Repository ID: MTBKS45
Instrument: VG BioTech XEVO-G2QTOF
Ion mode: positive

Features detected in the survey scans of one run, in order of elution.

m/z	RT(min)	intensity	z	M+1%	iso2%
292.889	12.79	3.6e2	-	-	-
330.911	12.79	3.1e2	-	-	-
341.899	12.79	2.7e2	-	-	-
221.999	12.79	2.7e2	-	-	-
147.077	12.79	5.3e2	-	-	-
115.964	12.79	5.3e2	-	-	-
201.975	12.79	4.9e2	-	-	-
202.995	12.79	4.7e2	-	-	-
125.987	12.79	4.6e2	-	-	-
102.034	12.79	4.2e2	-	-	-
295.888	12.79	2.9e2	-	-	-
260.885	12.79	2.9e2	-	-	-
196.998	12.80	3.7e2	-	-	-
330.894	12.80	2.6e2	-	-	-
308.890	12.80	5.4e2	-	-	-
313.911	12.80	4.7e2	-	-	-
153.994	12.80	3.4e2	-	-	-
149.954	12.80	3.4e2	-	-	-
125.964	12.80	3.3e2	-	-	-
200.974	12.80	3.1e2	-	-	-
125.975	12.80	2.9e2	-	-	-
180.969	12.80	2.8e2	-	-	-
199.995	12.80	2.8e2	-	-	-
125.968	12.80	3.9e2	-	-	-
165.984	12.80	3.2e2	-	-	-
172.981	12.80	4.0e2	-	-	-
278.899	12.80	2.9e2	-	-	-
108.961	12.81	3.1e2	-	-	-
187.989	12.81	3.0e2	-	-	-
170.469	12.81	5.2e2	-	-	-
494.817	12.81	3.3e2	-	-	-
127.459	12.81	3.1e2	-	-	-
170.978	12.81	2.8e2	-	-	-
201.979	12.81	4.5e2	-	-	-
155.967	12.81	3.1e2	-	-	-
148.974	12.81	5.6e2	-	-	-
354.930	12.81	3.5e2	-	-	-
225.990	12.81	3.4e2	-	-	-
113.518	12.81	3.3e2	-	-	-
150.992	12.81	2.7e2	-	-	-
178.994	12.81	5.6e2	-	-	-
168.000	12.81	3.5e2	-	-	-
225.985	12.81	2.9e2	-	-	-
276.895	12.81	2.8e2	-	-	-
127.456	12.82	3.9e2	-	-	-
204.971	12.82	2.8e2	-	-	-
145.932	12.82	4.5e2	-	-	-
299.917	12.82	4.1e2	-	-	-
168.485	12.82	3.3e2	-	-	-
301.891	12.82	4.1e2	-	-	-
241.887	12.82	3.9e2	-	-	-
184.962	12.82	6.0e2	-	-	-
142.959	12.82	4.3e2	-	-	-
140.962	12.82	2.8e2	-	-	-
178.991	12.83	6.0e2	-	-	-
313.905	12.83	3.0e2	-	-	-
259.898	12.83	2.9e2	-	-	-
158.004	12.83	5.8e2	-	-	-
138.995	12.83	5.1e2	-	-	-
168.482	12.83	4.7e2	-	-	-
117.936	12.83	4.5e2	-	-	-
201.976	12.83	3.9e2	-	-	-
153.012	12.83	2.8e2	-	-	-
304.888	12.83	4.5e2	-	-	-
131.969	12.83	3.6e2	-	-	-
130.008	12.83	5.2e2	-	-	-
299.911	12.83	4.6e2	-	-	-
200.992	12.83	2.9e2	-	-	-
145.931	12.84	5.7e2	-	-	-
146.973	12.84	4.6e2	-	-	-
156.974	12.84	3.4e2	-	-	-
187.958	12.84	4.9e2	-	-	-
128.970	12.84	3.2e2	-	-	-
204.966	12.84	3.1e2	-	-	-
175.118	12.84	2.8e2	-	-	-
144.982	12.84	5.6e2	-	-	-
148.472	12.84	5.6e2	-	-	-
184.966	12.84	4.1e2	-	-	-
227.985	12.84	4.0e2	-	-	-
171.152	12.84	3.0e2	-	-	-
304.893	12.85	6.1e2	-	-	-
256.894	12.85	3.5e2	-	-	-
241.884	12.85	4.4e2	-	-	-
158.002	12.85	4.4e2	-	-	-
341.926	12.85	2.8e2	-	-	-
142.963	12.85	6.0e2	-	-	-
148.476	12.85	4.2e2	-	-	-
183.969	12.85	3.1e2	-	-	-
206.437	12.85	3.3e2	-	-	-
170.471	12.86	5.3e2	-	-	-
138.995	12.86	4.7e2	-	-	-
270.888	12.86	4.5e2	-	-	-
112.955	12.86	4.4e2	-	-	-
270.892	12.86	4.9e2	-	-	-
114.969	12.86	3.3e2	-	-	-
271.894	12.86	3.2e2	-	-	-
301.895	12.87	4.9e2	-	-	-
149.990	12.87	4.2e2	-	-	-
259.888	12.87	3.3e2	-	-	-
128.972	12.87	3.1e2	-	-	-
160.963	12.87	2.7e2	-	-	-
146.981	12.87	3.9e2	-	-	-
174.954	12.87	5.9e2	-	-	-
149.987	12.87	4.9e2	-	-	-
144.983	12.87	4.2e2	-	-	-
155.992	12.87	3.6e2	-	-	-
111.968	12.87	2.8e2	-	-	-
183.981	12.87	2.8e2	-	-	-
277.861	12.88	3.1e2	-	-	-
142.960	12.88	6.1e2	-	-	-
294.860	12.88	4.3e2	-	-	-
111.985	12.88	4.6e2	-	-	-
152.995	12.88	3.8e2	-	-	-
224.989	12.88	3.5e2	-	-	-
184.960	12.88	2.8e2	-	-	-
236.940	12.88	2.6e2	-	-	-
155.997	12.88	2.6e2	-	-	-
154.968	12.88	5.0e2	-	-	-
139.988	12.88	4.1e2	-	-	-
200.974	12.88	3.6e2	-	-	-
131.931	12.88	4.0e2	-	-	-
156.988	12.89	3.6e2	-	-	-
276.893	12.89	3.2e2	-	-	-
197.979	12.89	3.0e2	-	-	-
175.951	12.89	3.9e2	-	-	-
176.959	12.89	3.1e2	-	-	-
155.990	12.89	2.7e2	-	-	-
160.948	12.90	2.8e2	-	-	-
187.957	12.90	2.7e2	-	-	-
217.988	12.90	6.4e2	-	-	-
203.972	12.90	5.3e2	-	-	-
320.874	12.90	4.5e2	-	-	-
143.963	12.90	4.0e2	-	-	-
141.985	12.90	3.4e2	-	-	-
146.975	12.90	5.0e2	-	-	-
111.969	12.90	3.1e2	-	-	-
152.995	12.90	2.8e2	-	-	-
300.900	12.90	4.6e2	-	-	-
176.969	12.90	4.5e2	-	-	-
299.914	12.90	4.5e2	-	-	-
175.955	12.90	3.2e2	-	-	-
187.960	12.91	3.3e2	-	-	-
304.899	12.91	3.5e2	-	-	-
299.894	12.91	3.3e2	-	-	-
259.894	12.91	2.9e2	-	-	-
128.972	12.91	3.2e2	-	-	-
276.896	12.91	4.3e2	-	-	-
167.998	12.91	3.8e2	-	-	-
155.993	12.91	3.2e2	-	-	-
270.884	12.91	2.9e2	-	-	-
149.957	12.92	5.8e2	-	-	-
156.989	12.92	3.2e2	-	-	-
299.910	12.92	5.2e2	-	-	-
148.474	12.92	3.3e2	-	-	-
143.963	12.92	4.0e2	-	-	-
304.888	12.92	3.8e2	-	-	-
140.965	12.92	3.5e2	-	-	-
256.896	12.92	3.3e2	-	-	-
145.987	12.92	3.0e2	-	-	-
112.956	12.92	3.5e2	-	-	-
304.902	12.92	3.2e2	-	-	-
148.974	12.92	2.8e2	-	-	-
138.994	12.92	4.7e2	-	-	-
206.433	12.93	4.0e2	-	-	-
299.919	12.93	3.4e2	-	-	-
114.965	12.93	3.1e2	-	-	-
204.969	12.93	2.6e2	-	-	-
285.895	12.93	3.0e2	-	-	-
303.888	12.94	5.4e2	-	-	-
149.989	12.94	5.2e2	-	-	-
246.862	12.94	4.3e2	-	-	-
148.476	12.94	3.8e2	-	-	-
114.971	12.94	3.6e2	-	-	-
512.819	12.94	2.9e2	-	-	-
143.960	12.94	4.9e2	-	-	-
170.471	12.94	3.3e2	-	-	-
130.009	12.94	2.9e2	-	-	-
113.017	12.94	3.3e2	-	-	-
270.889	12.94	3.2e2	-	-	-
271.900	12.94	2.8e2	-	-	-
145.983	12.94	2.6e2	-	-	-
304.893	12.94	5.3e2	-	-	-
178.993	12.94	3.3e2	-	-	-
139.968	12.95	4.5e2	-	-	-
275.889	12.95	5.1e2	-	-	-
100.511	12.95	2.8e2	-	-	-
259.891	12.95	3.7e2	-	-	-
112.519	12.95	3.6e2	-	-	-
148.472	12.95	4.4e2	-	-	-
408.790	12.95	3.3e2	-	-	-
304.887	12.95	4.6e2	-	-	-
201.001	12.96	4.5e2	-	-	-
176.972	12.96	4.3e2	-	-	-
114.969	12.96	4.0e2	-	-	-
139.989	12.96	5.4e2	-	-	-
112.958	12.96	2.8e2	-	-	-
145.931	12.96	4.3e2	-	-	-
149.992	12.96	3.5e2	-	-	-
111.521	12.96	5.1e2	-	-	-
140.996	12.96	3.5e2	-	-	-
